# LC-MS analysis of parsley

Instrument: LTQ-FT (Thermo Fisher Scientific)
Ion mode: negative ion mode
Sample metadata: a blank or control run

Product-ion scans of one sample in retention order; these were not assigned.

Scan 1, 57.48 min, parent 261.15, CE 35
strong (>30%): 243.21

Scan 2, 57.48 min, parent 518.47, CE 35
strong (>30%): 446.27 472.17 482.15 483.16
medium (5-30%): 227.16 260.56 370.00 423.04 426.25 445.54 447.37 450.03 455.29 456.20 473.13 490.42 499.80 501.22

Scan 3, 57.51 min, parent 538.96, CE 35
strong (>30%): 431.12
medium (5-30%): 481.73 503.29 521.12

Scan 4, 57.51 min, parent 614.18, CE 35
strong (>30%): 569.08 595.79 611.74
medium (5-30%): 191.95 397.14 422.55 506.12 545.89 568.05 570.72 577.34 596.95 614.50

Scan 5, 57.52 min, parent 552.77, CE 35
strong (>30%): 221.74 456.20 507.57 516.52 534.28
medium (5-30%): 349.11 454.20 457.52 484.36 489.47 491.91 506.73 508.27 514.25 524.68 529.51 535.16 543.47

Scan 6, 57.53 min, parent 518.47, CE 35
strong (>30%): 482.21 483.26
medium (5-30%): 184.95 208.29 372.11 394.17 414.04 415.09 439.19 446.03 447.31 455.41 456.56 457.31 463.34 472.04 472.80 500.66

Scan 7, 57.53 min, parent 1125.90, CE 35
strong (>30%): 1110.88
medium (5-30%): 1079.76

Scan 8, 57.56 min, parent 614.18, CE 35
strong (>30%): 568.11 596.88
medium (5-30%): 283.03 330.21 343.08 358.92 385.40 442.14 447.95 524.10 546.96 549.87 569.10 569.95 572.93 595.59 604.61 605.84

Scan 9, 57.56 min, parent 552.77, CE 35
strong (>30%): 221.98 456.22
medium (5-30%): 310.92 323.08 413.46 415.55 454.41 457.10 476.11 506.32 507.21 514.46 516.23 517.40 524.87 533.82 534.57 540.53

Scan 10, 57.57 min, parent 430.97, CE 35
strong (>30%): 165.10 281.12 349.35 359.99 362.89 367.47 371.10 385.12 387.18 390.91 392.10 393.45 394.45 395.29 411.09 412.52 413.14 418.08

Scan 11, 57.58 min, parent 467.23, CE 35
strong (>30%): 420.38 421.24 423.04 429.31 449.05
medium (5-30%): 193.06 259.60 271.44 320.85 367.45 392.97 400.08 403.76 406.77 409.88 431.46 434.98 450.19

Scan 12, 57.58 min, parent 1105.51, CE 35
strong (>30%): 1058.64 1061.70 1076.73 1086.22

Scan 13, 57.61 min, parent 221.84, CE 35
strong (>30%): 203.91
medium (5-30%): 193.37 205.11 222.00
weak (<5%): 177.22 178.00

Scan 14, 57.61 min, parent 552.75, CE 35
strong (>30%): 221.86 456.37 514.20
medium (5-30%): 204.13 222.83 335.30 376.43 405.99 421.38 435.06 455.41 457.46 499.14 509.14 516.16 533.94 535.15 552.64

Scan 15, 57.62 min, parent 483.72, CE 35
strong (>30%): 436.93 438.01 448.20 465.52
medium (5-30%): 177.99 311.08 348.11 384.49 388.06 395.54 426.78 440.61 445.43 446.29 447.09 466.38 474.25 484.01

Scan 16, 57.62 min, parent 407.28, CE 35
strong (>30%): 310.94 361.29 388.97
medium (5-30%): 242.05 292.92 312.12 342.95 371.26 389.94
weak (<5%): 309.17 363.23 372.21

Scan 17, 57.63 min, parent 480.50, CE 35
strong (>30%): 212.82 384.14 407.34 436.21 444.13 453.12 462.20 463.20
medium (5-30%): 258.89 325.18 333.75 352.22 385.33 400.69 412.94 434.22 434.87 445.04

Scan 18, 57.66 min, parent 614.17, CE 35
strong (>30%): 564.00 567.99 569.59 571.03 576.47 595.54 597.37 598.33 599.00
medium (5-30%): 239.75 357.12 489.15 528.83 533.24 540.55 578.34 585.05 594.17

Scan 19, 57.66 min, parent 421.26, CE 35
strong (>30%): 357.42 375.34
medium (5-30%): 193.99 215.23 219.70 283.49 291.14 325.22 335.54 339.34 342.39 353.14 358.04 361.56 377.92 384.98 386.23 402.83

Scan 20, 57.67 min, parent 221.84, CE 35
strong (>30%): 203.84
medium (5-30%): 151.13 178.00 221.82

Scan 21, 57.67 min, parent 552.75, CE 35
strong (>30%): 201.94 221.90 456.22 457.24 491.18 506.00 508.21 514.09 517.29 534.46 535.13
medium (5-30%): 452.31 497.91 506.76 509.44 523.84 525.65 543.96

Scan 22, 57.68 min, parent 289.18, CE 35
strong (>30%): 271.21
weak (<5%): 227.23

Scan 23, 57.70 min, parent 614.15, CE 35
strong (>30%): 517.80 538.31 568.02 569.41 595.10 595.94
medium (5-30%): 360.42 469.46 479.98 546.15 550.11 552.41 560.63 577.94 584.09 587.16 591.72 604.25

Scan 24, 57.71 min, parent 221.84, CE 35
strong (>30%): 203.87
medium (5-30%): 177.83 205.05 221.90
weak (<5%): 186.05

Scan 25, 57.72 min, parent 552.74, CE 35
strong (>30%): 221.76 407.16 456.25 463.22 506.42 514.27 516.19 517.19 533.08 534.19 535.28
medium (5-30%): 443.25 457.48 467.18 507.43 509.22 524.79 543.61

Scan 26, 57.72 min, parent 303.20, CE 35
strong (>30%): 285.28
medium (5-30%): 267.35
weak (<5%): 241.33

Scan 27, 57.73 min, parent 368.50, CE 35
strong (>30%): 350.22
medium (5-30%): 227.06 280.69 295.40 322.14 323.08 324.10 325.11 332.03 333.21 351.28
weak (<5%): 330.15

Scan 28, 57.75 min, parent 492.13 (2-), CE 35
strong (>30%): 445.45 454.26 456.25
medium (5-30%): 406.88 446.24 455.12 460.43 474.08

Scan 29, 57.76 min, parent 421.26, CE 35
strong (>30%): 357.46 375.06 377.41 386.24 403.42
medium (5-30%): 145.04 195.34 263.24 275.89 325.68 330.96 333.37 339.43 341.39 350.46 355.14 385.46 404.28

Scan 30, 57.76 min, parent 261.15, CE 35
strong (>30%): 243.14

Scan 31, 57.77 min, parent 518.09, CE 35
strong (>30%): 455.22 472.39 482.14 500.15
medium (5-30%): 288.07 390.05 422.34 427.90 444.98 446.26 449.04 456.67 471.49 501.17 508.37
weak (<5%): 486.93

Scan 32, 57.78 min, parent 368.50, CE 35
strong (>30%): 322.07 323.28 324.85 332.18 349.12 350.30 351.08
medium (5-30%): 115.16 168.82 252.19 284.11 295.97 301.21 306.46 309.07 326.31 332.96 347.94

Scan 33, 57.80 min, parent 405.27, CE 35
strong (>30%): 359.33
medium (5-30%): 341.44 386.80 387.40
weak (<5%): 370.12

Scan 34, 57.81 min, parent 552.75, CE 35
strong (>30%): 221.94 456.20 485.30 506.73 516.22 534.79
medium (5-30%): 162.98 203.85 223.07 274.10 307.92 324.08 457.56 464.39 514.27 529.87 534.14 535.62

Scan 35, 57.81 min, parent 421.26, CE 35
strong (>30%): 357.35 375.25
medium (5-30%): 257.37 273.03 285.42 288.17 325.32 348.93 353.02 353.91 377.23 384.21 385.66 386.28 403.32 403.93 405.30 421.23

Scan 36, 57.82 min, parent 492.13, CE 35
strong (>30%): 445.30 456.30
medium (5-30%): 446.26 447.13 454.21 455.19 473.49
weak (<5%): 407.07

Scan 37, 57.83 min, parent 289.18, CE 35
strong (>30%): 271.20

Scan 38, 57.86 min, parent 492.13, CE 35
strong (>30%): 445.31 454.30 456.25
medium (5-30%): 407.14 446.54 455.24 457.20 474.04
weak (<5%): 396.03

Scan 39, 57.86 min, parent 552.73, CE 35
strong (>30%): 203.98 221.91 456.37 507.03 514.16 516.23 531.99 534.32 534.99 552.74
medium (5-30%): 213.20 407.26 425.17 476.08 485.05 506.34 516.89 535.62

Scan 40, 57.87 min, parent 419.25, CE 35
strong (>30%): 355.27 373.14
medium (5-30%): 337.29 351.74 375.21 376.17 386.03 401.01 403.06 410.52
weak (<5%): 297.12 373.89 383.85 405.43

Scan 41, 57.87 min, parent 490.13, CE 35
strong (>30%): 454.23
medium (5-30%): 443.08 444.34 471.76

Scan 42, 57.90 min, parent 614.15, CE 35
strong (>30%): 234.94 435.36 453.45 525.79 539.08 540.10 567.90 586.16 595.82
medium (5-30%): 511.87 518.22 529.16 551.98 562.91 576.44 577.69 586.95 597.02

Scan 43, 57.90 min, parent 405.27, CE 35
strong (>30%): 359.14
medium (5-30%): 341.31 370.21 387.29
weak (<5%): 309.03 387.99

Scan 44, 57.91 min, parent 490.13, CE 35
strong (>30%): 454.26
medium (5-30%): 443.59
weak (<5%): 471.62

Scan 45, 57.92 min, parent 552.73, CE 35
strong (>30%): 221.82 456.30 484.26 507.72 534.36 550.99
medium (5-30%): 203.88 287.08 439.72 457.32 459.12 479.35 481.16 506.50 509.25 535.56 538.38 546.81

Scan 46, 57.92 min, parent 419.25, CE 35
strong (>30%): 355.23 373.16
medium (5-30%): 383.04 384.35 401.01 401.82 417.33
weak (<5%): 337.27 345.46 354.15 359.30 372.54

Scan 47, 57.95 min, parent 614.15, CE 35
strong (>30%): 568.29 596.44
medium (5-30%): 291.27 311.39 385.25 421.25 486.36 497.06 518.12 534.28 543.10 551.55 566.43 567.29 569.02 589.00 594.33 597.86

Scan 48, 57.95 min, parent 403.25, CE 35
strong (>30%): 339.30 357.33 367.21 385.29
medium (5-30%): 138.70 163.01 289.11 311.22 320.97 322.87 325.44 335.16 347.16 358.98 368.11 369.69 371.62 386.32

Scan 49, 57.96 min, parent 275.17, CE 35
strong (>30%): 257.14

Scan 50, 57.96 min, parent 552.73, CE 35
strong (>30%): 221.84 456.27 508.49 516.05 534.14
medium (5-30%): 203.63 221.01 453.36 454.34 457.36 466.87 485.10 505.97 507.01 524.85 533.51 536.92 537.94

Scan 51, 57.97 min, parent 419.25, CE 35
strong (>30%): 355.41 373.32
medium (5-30%): 279.33 340.02 351.02 364.91 383.11 383.90 400.86 401.49
weak (<5%): 321.35 333.14 340.85 347.73 375.84 402.24

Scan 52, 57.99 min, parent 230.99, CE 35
strong (>30%): 171.17 185.03 186.79 212.21 213.15
medium (5-30%): 92.95 127.39 146.21 168.13 169.24 202.25 202.88 214.26 215.08
weak (<5%): 150.86

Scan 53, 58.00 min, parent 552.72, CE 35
strong (>30%): 221.83 456.31 506.15 516.27 534.86
medium (5-30%): 176.66 203.77 220.84 222.98 234.65 426.85 484.75 507.22 508.49 525.17 533.32 544.92 547.30

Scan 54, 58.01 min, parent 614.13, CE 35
strong (>30%): 465.32 547.21 572.63 589.76 593.04
medium (5-30%): 368.18 463.39 467.93 509.95 517.33 540.90 546.10 550.23 568.16 569.92 570.83 595.61 596.45

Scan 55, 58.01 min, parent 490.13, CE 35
strong (>30%): 454.26
medium (5-30%): 443.60

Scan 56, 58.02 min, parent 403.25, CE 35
strong (>30%): 339.37 357.13 385.11
medium (5-30%): 173.12 228.84 247.25 287.12 303.53 308.06 315.30 336.14 359.10 361.53 367.34 375.18 380.49
weak (<5%): 185.04 345.26

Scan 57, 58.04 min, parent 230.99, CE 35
strong (>30%): 184.83 212.99
medium (5-30%): 93.98 171.32 186.10 186.95 194.33 204.97 211.13 214.19
weak (<5%): 124.79 168.19 195.09

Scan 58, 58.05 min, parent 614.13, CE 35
strong (>30%): 226.43 525.44 540.90 545.97 549.98 577.40 596.79 606.11
medium (5-30%): 357.14 381.48 425.83 473.51 517.77 532.97 568.01 569.23 570.59 595.35

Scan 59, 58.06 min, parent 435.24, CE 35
strong (>30%): 353.24 389.04 398.18 400.26
medium (5-30%): 247.42 248.38 317.52 320.72 335.12 339.59 362.92 367.31 374.07 391.68 395.29 399.13 417.14 426.20

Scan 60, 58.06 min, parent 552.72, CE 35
strong (>30%): 456.29
medium (5-30%): 203.79 219.74 221.93 450.52 479.42 480.03 490.75 494.94 506.24 508.24 515.88 517.14 521.46 534.38 537.21 544.72 552.84

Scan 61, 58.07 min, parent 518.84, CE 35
strong (>30%): 482.23 501.09
medium (5-30%): 422.93 427.20 446.34 447.02 451.08 455.52 457.22 464.44 472.21 473.28 475.14 475.92 483.36 500.17
weak (<5%): 256.81 448.30

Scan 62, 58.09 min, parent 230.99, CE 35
strong (>30%): 184.98 186.13 187.01 213.16
medium (5-30%): 75.00 84.99 93.91 114.64 169.18 170.06 171.32 184.13 202.19 210.93 212.19 214.05 215.30
weak (<5%): 129.07

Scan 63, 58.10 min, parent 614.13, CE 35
strong (>30%): 584.48
medium (5-30%): 310.13 397.08 501.28 525.15 528.64 541.74 546.28 552.67 567.66 573.98 595.70 596.92 598.21 598.92 604.62 612.54 614.50

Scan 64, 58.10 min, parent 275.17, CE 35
strong (>30%): 257.25

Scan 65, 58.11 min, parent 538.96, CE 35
strong (>30%): 431.08
medium (5-30%): 493.07 502.34 510.83 520.99 529.36
weak (<5%): 451.19 494.65 503.11

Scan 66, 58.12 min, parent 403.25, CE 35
strong (>30%): 339.34 357.23 359.16 385.18
medium (5-30%): 221.10 233.05 241.41 289.32 297.14 307.18 310.99 331.26 348.54 367.07 368.11 369.54 385.98 388.75

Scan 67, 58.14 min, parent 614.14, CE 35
strong (>30%): 545.83 568.16 569.66 571.61 586.67 595.50 596.68 597.28
medium (5-30%): 311.18 342.88 457.23 483.88 530.39 571.00 590.17

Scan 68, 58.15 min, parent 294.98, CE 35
strong (>30%): 231.00
medium (5-30%): 279.20
weak (<5%): 251.05

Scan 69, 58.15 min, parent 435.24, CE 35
strong (>30%): 389.13 391.20 416.99
medium (5-30%): 190.33 210.97 248.41 334.85 339.25 343.14 360.77 366.63 371.39 387.46 393.46 398.13 398.99 400.24 430.42

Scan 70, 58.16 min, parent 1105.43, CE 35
strong (>30%): 931.02 973.83 1021.39 1048.28 1058.39 1082.96 1096.76
medium (5-30%): 1105.33

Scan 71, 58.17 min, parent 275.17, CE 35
strong (>30%): 257.15

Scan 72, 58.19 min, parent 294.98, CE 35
strong (>30%): 230.97

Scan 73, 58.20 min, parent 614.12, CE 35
strong (>30%): 567.54 595.68 596.57 597.18
medium (5-30%): 431.99 517.69 529.73 552.28 568.44 577.91
weak (<5%): 591.64

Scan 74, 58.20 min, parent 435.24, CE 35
strong (>30%): 381.89 389.15 400.11 417.45
medium (5-30%): 174.62 198.92 200.08 315.88 332.08 335.40 342.33 345.92 353.24 355.24 371.44 372.08 393.16 416.63
